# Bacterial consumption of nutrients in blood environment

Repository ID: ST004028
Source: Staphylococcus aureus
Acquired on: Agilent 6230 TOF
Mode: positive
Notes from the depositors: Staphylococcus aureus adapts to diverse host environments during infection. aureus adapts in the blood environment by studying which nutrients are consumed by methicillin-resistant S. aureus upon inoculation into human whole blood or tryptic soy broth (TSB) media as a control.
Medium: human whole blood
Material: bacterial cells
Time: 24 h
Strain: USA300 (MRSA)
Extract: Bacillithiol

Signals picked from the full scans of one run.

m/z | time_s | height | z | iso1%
82.027 | 606 | 4.6e4 | - | -
173.027 | 606 | 2.0e4 | - | -
164.086 | 606 | 1.6e4 | - | -
401.122 | 606 | 1.6e4 | - | -
342.860 | 606 | 1.5e4 | - | -
143.114 | 606 | 1.4e4 | - | -
443.334 | 606 | 1.4e4 | - | -
90.087 | 606 | 1.4e4 | - | -
73.065 | 606 | 1.1e4 | - | -
107.104 | 606 | 1.1e4 | - | -
326.887 | 606 | 1.0e4 | - | -
125.942 | 607 | 8.2e3 | - | -
162.084 | 608 | 5.3e4 | - | -
143.123 | 608 | 1.5e4 | - | -
295.217 | 608 | 8.2e3 | - | -
458.389 | 608 | 8.0e3 | - | -
263.142 | 609 | 1.2e4 | - | -
326.895 | 611 | 1.1e4 | - | -
279.118 | 612 | 5.1e4 | - | -
173.036 | 612 | 2.1e4 | - | -
149.023 | 612 | 1.6e4 | - | -
132.007 | 613 | 3.6e4 | - | -
116.117 | 613 | 1.9e4 | - | -
242.933 | 613 | 1.2e4 | - | -
429.315 | 614 | 9.5e3 | - | -
90.980 | 615 | 4.8e4 | - | -
106.084 | 615 | 3.5e4 | - | -
124.085 | 616 | 2.4e4 | - | -
190.051 | 616 | 2.2e4 | - | -
111.049 | 616 | 9.5e3 | - | -
336.113 | 616 | 8.9e3 | - | -
443.341 | 617 | 1.6e4 | - | -
344.260 | 618 | 3.3e4 | - | -
133.134 | 618 | 1.7e4 | - | -
321.204 | 618 | 1.1e4 | - | -
141.112 | 619 | 9.1e3 | - | -
221.196 | 619 | 9.1e3 | - | -
494.320 | 619 | 8.8e3 | - | -
58.068 | 620 | 4.4e4 | - | -
243.185 | 620 | 2.5e4 | 1 | 17
221.192 | 620 | 8.1e3 | - | -
449.086 | 621 | 9.0e3 | - | -
61.084 | 621 | 8.6e3 | - | -
711.059 | 622 | 2.2e4 | 1 | 29
733.038 | 622 | 1.3e4 | 1 | 29
169.093 | 622 | 8.4e3 | - | -
755.021 | 622 | 8.0e3 | - | -
770.994 | 622 | 7.9e3 | - | -
749.012 | 622 | 7.9e3 | - | -
689.074 | 624 | 2.4e4 | - | -
673.101 | 625 | 4.7e4 | - | -
147.108 | 625 | 1.9e4 | - | -
338.352 | 625 | 1.3e4 | - | -
209.113 | 625 | 8.3e3 | - | -
61.044 | 628 | 1.2e4 | - | -
162.080 | 629 | 4.7e4 | - | -
401.275 | 629 | 8.2e3 | - | -
61.047 | 630 | 1.1e4 | - | -
257.107 | 632 | 4.5e4 | 1 | 15
298.135 | 632 | 1.3e4 | - | -
465.057 | 635 | 1.1e4 | - | -
278.579 | 635 | 9.8e3 | - | -
215.058 | 636 | 9.4e3 | - | -
449.091 | 636 | 8.9e3 | - | -
703.577 | 639 | 3.5e4 | 1 | 43
813.684 | 639 | 1.7e4 | 1 | 52
811.667 | 639 | 8.0e3 | 1 | 54
225.104 | 640 | 2.4e4 | - | -
186.064 | 640 | 1.9e4 | - | -
160.100 | 641 | 1.1e4 | - | -
200.144 | 641 | 1.0e4 | - | -
269.110 | 642 | 9.3e3 | - | -
326.065 | 643 | 9.5e3 | 2 | 31
311.139 | 643 | 8.2e3 | - | -
189.057 | 644 | 3.1e4 | - | -
233.084 | 645 | 1.1e4 | - | -
405.116 | 646 | 1.2e4 | - | -
257.112 | 646 | 1.1e4 | - | -
217.113 | 646 | 8.9e3 | - | -
657.127 | 647 | 3.4e4 | 1 | 28
741.533 | 647 | 1.3e4 | 1 | 48
674.104 | 647 | 1.2e4 | - | -
675.099 | 647 | 1.1e4 | 1 | 31
231.175 | 647 | 8.4e3 | - | -
277.128 | 647 | 8.3e3 | - | -
156.050 | 648 | 2.8e4 | - | -
695.083 | 648 | 2.5e4 | 1 | 28
137.075 | 648 | 1.6e4 | - | -
679.109 | 648 | 1.5e4 | 1 | 27
111.051 | 648 | 1.2e4 | - | -
265.181 | 648 | 1.2e4 | - | -
304.088 | 648 | 1.0e4 | - | -
178.132 | 649 | 2.3e4 | - | -
173.084 | 649 | 2.1e4 | - | -
717.064 | 649 | 1.4e4 | 1 | 31
733.038 | 649 | 1.3e4 | - | -
304.091 | 649 | 1.0e4 | - | -
755.020 | 649 | 8.6e3 | - | -
441.122 | 649 | 7.8e3 | - | -
221.065 | 650 | 1.1e4 | - | -
152.076 | 651 | 2.9e4 | - | -
157.055 | 651 | 1.2e4 | - | -
221.069 | 651 | 9.5e3 | - | -
148.123 | 652 | 8.9e3 | - | -
144.985 | 653 | 2.7e4 | - | -
143.151 | 655 | 1.1e4 | - | -
112.898 | 656 | 8.8e3 | - | -
124.925 | 657 | 8.8e3 | - | -
448.264 | 657 | 8.7e3 | - | -
394.883 | 657 | 8.1e3 | - | -
190.917 | 658 | 2.0e4 | - | -
274.880 | 658 | 8.5e3 | - | -
326.894 | 663 | 1.2e4 | - | -
61.045 | 664 | 2.1e4 | - | -
253.221 | 664 | 1.3e4 | - | -
146.984 | 664 | 1.3e4 | - | -
234.571 | 664 | 1.2e4 | - | -
221.194 | 664 | 9.0e3 | - | -
221.190 | 665 | 8.3e3 | - | -
322.203 | 666 | 1.4e4 | - | -
258.906 | 667 | 1.8e4 | - | -
654.190 | 667 | 1.0e4 | - | -
327.604 | 668 | 2.0e4 | 2 | 34
259.092 | 668 | 1.5e4 | - | -
174.942 | 670 | 2.4e4 | - | -
61.042 | 670 | 2.1e4 | - | -
310.920 | 670 | 1.1e4 | - | -
186.066 | 670 | 9.6e3 | - | -
394.881 | 670 | 9.0e3 | - | -
153.120 | 670 | 8.2e3 | - | -
116.114 | 671 | 3.5e4 | - | -
130.094 | 671 | 1.0e4 | - | -
96.924 | 671 | 8.3e3 | - | -
244.208 | 674 | 3.7e4 | - | -
164.997 | 674 | 3.1e4 | - | -
295.216 | 674 | 1.0e4 | - | -
61.047 | 676 | 2.2e4 | - | -
210.120 | 676 | 9.3e3 | - | -
95.069 | 677 | 1.8e4 | - | -
266.169 | 677 | 1.3e4 | - | -
131.064 | 677 | 1.1e4 | - | -
191.059 | 677 | 8.9e3 | - | -
371.268 | 677 | 7.9e3 | - | -
189.058 | 678 | 4.5e4 | - | -
242.931 | 678 | 2.0e4 | - | -
95.066 | 678 | 1.6e4 | - | -
217.112 | 678 | 1.4e4 | - | -
162.146 | 678 | 1.2e4 | - | -
177.146 | 678 | 9.6e3 | - | -
233.086 | 678 | 9.4e3 | - | -
295.146 | 678 | 9.1e3 | - | -
309.134 | 678 | 8.1e3 | - | -
397.229 | 679 | 1.2e4 | - | -
170.131 | 679 | 9.9e3 | - | -
422.307 | 679 | 9.4e3 | - | -
453.217 | 679 | 8.9e3 | - | -
365.178 | 679 | 8.2e3 | - | -
268.149 | 681 | 5.1e4 | - | -
371.263 | 681 | 8.6e3 | - | -
484.261 | 682 | 3.7e4 | - | -
269.111 | 682 | 3.0e4 | - | -
458.387 | 682 | 9.1e3 | - | -
520.343 | 682 | 7.9e3 | - | -
364.060 | 684 | 3.2e4 | - | -
348.087 | 684 | 2.5e4 | - | -
553.176 | 684 | 2.2e4 | - | -
281.107 | 684 | 2.1e4 | - | -
213.129 | 684 | 1.5e4 | - | -
380.034 | 684 | 1.0e4 | - | -
416.069 | 684 | 8.9e3 | - | -
432.049 | 684 | 8.7e3 | - | -
199.115 | 685 | 2.1e4 | - | -
219.142 | 685 | 1.5e4 | - | -
261.140 | 685 | 1.2e4 | - | -
137.111 | 685 | 9.9e3 | - | -
376.237 | 685 | 9.8e3 | - | -
205.124 | 686 | 3.2e4 | - | -
61.042 | 686 | 3.0e4 | - | -
109.078 | 686 | 2.3e4 | - | -
265.174 | 686 | 1.7e4 | - | -
247.170 | 687 | 5.6e4 | 1 | 15
217.123 | 688 | 1.5e4 | - | -
267.118 | 688 | 9.4e3 | - | -
87.093 | 689 | 4.4e4 | - | -
188.203 | 689 | 2.0e4 | - | -
158.968 | 689 | 1.9e4 | - | -
165.112 | 689 | 1.5e4 | - | -
86.062 | 689 | 1.1e4 | - | -
283.115 | 689 | 1.0e4 | - | -
309.135 | 689 | 8.4e3 | - | -
251.116 | 689 | 8.1e3 | - | -
285.114 | 689 | 7.8e3 | - | -
375.231 | 690 | 5.4e4 | 1 | 23
182.141 | 690 | 2.2e4 | - | -
208.635 | 690 | 1.6e4 | - | -
485.267 | 690 | 1.2e4 | - | -
86.097 | 690 | 9.8e3 | - | -
365.172 | 690 | 9.4e3 | - | -
57.071 | 690 | 8.0e3 | - | -
305.166 | 690 | 7.8e3 | - | -
172.144 | 691 | 9.5e3 | - | -
174.090 | 692 | 1.1e4 | - | -
252.174 | 693 | 5.4e4 | - | -
143.153 | 693 | 1.4e4 | - | -
184.077 | 693 | 1.4e4 | - | -
226.960 | 693 | 1.3e4 | - | -
142.118 | 694 | 1.7e4 | - | -
255.109 | 694 | 8.9e3 | - | -
262.178 | 695 | 1.9e4 | - | -
131.576 | 695 | 1.8e4 | - | -
171.189 | 697 | 4.3e4 | - | -
177.144 | 697 | 1.1e4 | - | -
505.192 | 697 | 9.5e3 | - | -
369.236 | 697 | 8.4e3 | - | -
170.131 | 698 | 1.4e4 | - | -
287.101 | 698 | 1.0e4 | - | -
371.259 | 698 | 8.2e3 | - | -
149.022 | 699 | 4.5e4 | - | -
327.138 | 699 | 1.3e4 | - | -
391.086 | 699 | 1.2e4 | - | -
168.092 | 699 | 1.1e4 | - | -
199.997 | 699 | 1.0e4 | - | -
251.122 | 699 | 9.1e3 | - | -
90.091 | 700 | 5.0e4 | - | -
69.046 | 700 | 3.0e4 | - | -
319.170 | 700 | 2.2e4 | - | -
722.301 | 700 | 2.0e4 | 1 | 38
155.128 | 700 | 1.9e4 | - | -
277.164 | 700 | 1.1e4 | - | -
151.093 | 700 | 8.9e3 | - | -
178.127 | 701 | 5.0e4 | - | -
160.089 | 701 | 4.1e4 | 2 | 13
87.057 | 701 | 2.9e4 | - | -
706.327 | 701 | 1.3e4 | 1 | 34
166.103 | 701 | 1.1e4 | - | -
341.152 | 701 | 8.7e3 | - | -
194.038 | 702 | 4.8e4 | - | -
216.020 | 702 | 3.4e4 | 1 | 18
200.046 | 702 | 3.3e4 | - | -
355.287 | 702 | 1.3e4 | - | -
273.170 | 702 | 1.1e4 | - | -
241.079 | 702 | 1.1e4 | - | -
283.105 | 702 | 1.0e4 | - | -
393.081 | 702 | 9.0e3 | - | -
268.034 | 702 | 8.9e3 | - | -
284.008 | 702 | 8.5e3 | - | -
110.069 | 703 | 5.0e4 | - | -
219.093 | 703 | 1.1e4 | - | -
424.292 | 703 | 1.0e4 | - | -
429.297 | 703 | 7.9e3 | - | -
405.115 | 704 | 2.3e4 | - | -
369.228 | 704 | 1.7e4 | - | -
384.160 | 704 | 1.4e4 | - | -
179.099 | 705 | 3.4e4 | - | -
148.076 | 705 | 3.1e4 | - | -
295.154 | 705 | 1.4e4 | - | -
261.135 | 705 | 1.2e4 | - | -
266.163 | 706 | 2.2e4 | - | -
158.157 | 706 | 1.7e4 | - | -
311.143 | 706 | 1.4e4 | - | -
293.168 | 706 | 1.2e4 | - | -
350.331 | 706 | 1.2e4 | - | -
261.132 | 706 | 1.1e4 | - | -
200.001 | 707 | 8.0e3 | - | -
80.950 | 707 | 8.0e3 | - | -
355.282 | 708 | 1.3e4 | - | -
484.327 | 708 | 1.3e4 | - | -
136.111 | 708 | 1.2e4 | - | -
292.202 | 708 | 9.4e3 | - | -
177.065 | 709 | 2.0e4 | - | -
193.040 | 709 | 1.9e4 | - | -
473.346 | 709 | 1.3e4 | - | -
136.114 | 709 | 1.2e4 | - | -
378.203 | 709 | 9.5e3 | - | -
365.177 | 709 | 9.4e3 | - | -
223.157 | 709 | 8.7e3 | - | -
115.088 | 710 | 3.2e4 | - | -
71.065 | 710 | 1.1e4 | - | -
353.136 | 710 | 1.1e4 | - | -
371.251 | 710 | 8.2e3 | - | -
135.106 | 711 | 2.4e4 | - | -
171.059 | 711 | 2.4e4 | - | -
741.532 | 711 | 1.4e4 | 1 | 57
208.616 | 711 | 8.3e3 | - | -
176.130 | 712 | 2.6e4 | - | -
608.810 | 712 | 1.3e4 | 2 | 57
271.116 | 712 | 9.9e3 | - | -
520.258 | 713 | 1.5e4 | 2 | 50
302.144 | 713 | 1.1e4 | - | -
245.635 | 713 | 9.7e3 | - | -
818.363 | 713 | 8.2e3 | - | -
309.170 | 714 | 2.7e4 | - | -
721.870 | 714 | 1.2e4 | 2 | 83
355.286 | 714 | 1.1e4 | - | -
823.318 | 714 | 1.0e4 | 1 | 55
517.255 | 714 | 9.4e3 | - | -
490.248 | 714 | 8.5e3 | - | -
264.196 | 714 | 7.8e3 | - | -
266.167 | 715 | 1.6e4 | - | -
427.161 | 715 | 1.4e4 | - | -
353.141 | 715 | 1.3e4 | - | -
232.110 | 716 | 2.0e4 | - | -
800.417 | 716 | 1.6e4 | 1 | 48
205.158 | 716 | 1.4e4 | - | -
448.255 | 716 | 1.2e4 | - | -
505.279 | 716 | 1.0e4 | - | -
331.162 | 716 | 9.3e3 | - | -
587.271 | 716 | 7.9e3 | - | -
695.342 | 717 | 4.1e4 | 1 | 30
543.232 | 717 | 3.1e4 | 1 | 26
375.145 | 717 | 2.9e4 | - | -
608.310 | 717 | 2.3e4 | - | -
619.289 | 717 | 2.2e4 | 2 | 52
711.317 | 717 | 1.8e4 | - | -
703.330 | 717 | 1.5e4 | 2 | 62
244.117 | 717 | 1.5e4 | - | -
527.759 | 717 | 1.4e4 | - | -
462.211 | 717 | 1.2e4 | - | -
556.282 | 717 | 1.1e4 | - | -
435.207 | 717 | 1.1e4 | - | -
231.607 | 717 | 1.1e4 | - | -
787.369 | 717 | 1.0e4 | - | -
516.768 | 717 | 1.0e4 | - | -
1047.483 | 717 | 1.0e4 | - | -
399.249 | 717 | 9.5e3 | - | -
712.376 | 717 | 9.3e3 | - | -
377.179 | 717 | 9.1e3 | - | -
763.329 | 717 | 9.0e3 | - | -
90.058 | 717 | 9.0e3 | - | -
695.844 | 717 | 8.6e3 | - | -
822.394 | 717 | 8.4e3 | - | -
629.299 | 717 | 7.8e3 | - | -
429.292 | 717 | 7.8e3 | - | -
315.205 | 718 | 4.3e4 | 1 | 22
337.187 | 718 | 3.4e4 | - | -
516.260 | 718 | 3.1e4 | - | -
611.298 | 718 | 2.2e4 | 2 | 50
863.424 | 718 | 2.2e4 | 1 | 45
535.247 | 718 | 2.1e4 | 2 | 49
499.239 | 718 | 1.9e4 | 1 | 29
555.293 | 718 | 1.7e4 | - | -
513.261 | 718 | 1.6e4 | - | -
56.051 | 718 | 1.6e4 | - | -
477.276 | 718 | 1.5e4 | - | -
879.401 | 718 | 1.4e4 | 1 | 42
409.195 | 718 | 1.3e4 | - | -
524.253 | 718 | 1.3e4 | - | -
1031.507 | 718 | 1.3e4 | 1 | 45
551.302 | 718 | 1.1e4 | - | -
487.224 | 718 | 1.1e4 | - | -
563.288 | 718 | 1.1e4 | - | -
249.123 | 718 | 1.0e4 | - | -
810.231 | 718 | 9.8e3 | - | -
627.272 | 718 | 9.7e3 | - | -
289.122 | 718 | 9.2e3 | - | -
521.248 | 718 | 8.9e3 | - | -
417.126 | 718 | 8.7e3 | - | -
495.248 | 718 | 8.7e3 | - | -
338.195 | 718 | 8.1e3 | - | -
700.320 | 718 | 7.9e3 | - | -
269.109 | 719 | 3.0e4 | - | -
210.121 | 719 | 1.5e4 | - | -
725.559 | 719 | 1.3e4 | 1 | 46
241.098 | 719 | 1.1e4 | - | -
832.207 | 719 | 8.7e3 | - | -
664.120 | 720 | 4.8e4 | 1 | 26
211.117 | 720 | 1.3e4 | - | -
166.132 | 720 | 1.3e4 | - | -
198.123 | 720 | 1.1e4 | - | -
55.053 | 720 | 1.1e4 | - | -
378.200 | 720 | 8.8e3 | - | -
198.156 | 720 | 8.3e3 | - | -
61.055 | 721 | 3.3e4 | - | -
192.075 | 721 | 2.5e4 | - | -
114.093 | 721 | 1.8e4 | - | -
208.055 | 721 | 1.7e4 | - | -
566.317 | 721 | 1.6e4 | 1 | 44
347.174 | 721 | 1.3e4 | - | -
295.211 | 721 | 1.2e4 | - | -
408.317 | 721 | 9.4e3 | - | -
177.148 | 721 | 9.1e3 | - | -
71.058 | 721 | 8.9e3 | - | -
143.121 | 722 | 4.9e4 | - | -
61.031 | 722 | 4.5e4 | - | -
262.172 | 722 | 2.2e4 | - | -
162.145 | 722 | 2.1e4 | - | -
196.107 | 722 | 1.6e4 | - | -
686.102 | 722 | 1.5e4 | - | -
250.183 | 722 | 1.3e4 | - | -
497.262 | 722 | 8.3e3 | - | -
487.364 | 722 | 7.8e3 | - | -
181.107 | 723 | 3.2e4 | - | -
269.113 | 723 | 2.4e4 | - | -
332.569 | 723 | 2.3e4 | 2 | 31
550.796 | 723 | 1.4e4 | - | -
385.295 | 723 | 8.6e3 | - | -
174.091 | 724 | 3.9e4 | 2 | 16
278.217 | 724 | 2.3e4 | - | -
399.312 | 724 | 2.1e4 | 1 | 31
422.308 | 724 | 2.0e4 | - | -
